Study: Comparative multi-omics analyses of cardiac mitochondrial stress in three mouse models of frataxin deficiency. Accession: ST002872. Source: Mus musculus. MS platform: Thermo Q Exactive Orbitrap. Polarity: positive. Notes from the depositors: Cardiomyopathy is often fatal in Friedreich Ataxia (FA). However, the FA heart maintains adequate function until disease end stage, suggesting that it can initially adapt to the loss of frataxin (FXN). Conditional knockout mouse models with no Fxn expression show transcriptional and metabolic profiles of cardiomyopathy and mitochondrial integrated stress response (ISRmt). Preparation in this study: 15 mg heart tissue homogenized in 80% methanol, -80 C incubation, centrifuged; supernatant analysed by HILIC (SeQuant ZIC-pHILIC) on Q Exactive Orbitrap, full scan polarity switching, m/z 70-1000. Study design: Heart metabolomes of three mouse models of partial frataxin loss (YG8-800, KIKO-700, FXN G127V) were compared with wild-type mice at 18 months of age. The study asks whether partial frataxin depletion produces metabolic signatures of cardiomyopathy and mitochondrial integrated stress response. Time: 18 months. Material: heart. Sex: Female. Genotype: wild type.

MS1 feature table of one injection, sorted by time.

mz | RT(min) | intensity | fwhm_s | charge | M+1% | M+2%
622.339 | 1.99 | 5.1e4 | 10 | - | - | -
410.311 | 1.99 | 5.0e4 | 14 | - | - | -
404.207 | 2.01 | 3.9e5 | 12 | 1 | 22 | -
463.266 | 2.01 | 3.3e5 | 16 | 1 | 30 | -
428.322 | 2.01 | 2.2e5 | 14 | 1 | 22 | -
387.235 | 2.01 | 1.4e5 | 15 | - | - | -
306.264 | 2.01 | 1.1e5 | 14 | - | - | -
531.325 | 2.01 | 9.3e4 | 14 | - | - | -
673.913 | 2.01 | 8.1e4 | 12 | - | - | -
472.349 | 2.01 | 7.8e4 | 15 | - | - | -
695.926 | 2.01 | 7.2e4 | 9 | - | - | -
110.582 | 2.01 | 4.8e4 | 11 | - | - | -
308.243 | 2.03 | 2.7e5 | 12 | 1 | 28 | -
458.332 | 2.03 | 1.2e5 | 11 | - | - | -
310.222 | 2.03 | 1.1e5 | 14 | - | - | -
293.196 | 2.03 | 9.7e4 | 12 | - | - | -
760.461 | 2.03 | 7.4e4 | 12 | - | - | -
354.249 | 2.03 | 6.7e4 | 12 | - | - | -
398.275 | 2.03 | 5.4e4 | 12 | - | - | -
291.216 | 2.05 | 1.2e5 | 14 | - | - | -
585.861 | 2.05 | 1.1e5 | 21 | - | - | -
738.950 | 2.05 | 1.1e5 | 16 | 2 | 65 | -
219.187 | 2.05 | 9.0e4 | 9 | - | - | -
307.211 | 2.05 | 8.1e4 | 10 | - | - | -
328.158 | 2.05 | 7.4e4 | 9 | - | - | -
230.175 | 2.05 | 6.8e4 | 7 | - | - | -
467.301 | 2.05 | 6.8e4 | 15 | - | - | -
504.301 | 2.05 | 6.4e4 | 14 | - | - | -
353.156 | 2.05 | 5.0e4 | 15 | - | - | -
96.072 | 2.05 | 3.7e4 | 7 | - | - | -
487.299 | 2.07 | 3.5e5 | 12 | 2 | 45 | -
716.435 | 2.07 | 2.8e5 | 16 | 2 | 71 | -
405.225 | 2.07 | 2.1e5 | 12 | - | - | -
401.262 | 2.07 | 2.0e5 | 17 | 2 | 45 | -
509.312 | 2.07 | 1.9e5 | 14 | 2 | 48 | -
370.280 | 2.07 | 1.9e5 | 10 | - | - | -
534.348 | 2.07 | 1.8e5 | 14 | 1 | 32 | -
423.275 | 2.07 | 1.7e5 | 12 | 2 | 40 | -
784.490 | 2.07 | 1.2e5 | 16 | - | - | -
329.193 | 2.07 | 1.2e5 | 10 | - | - | -
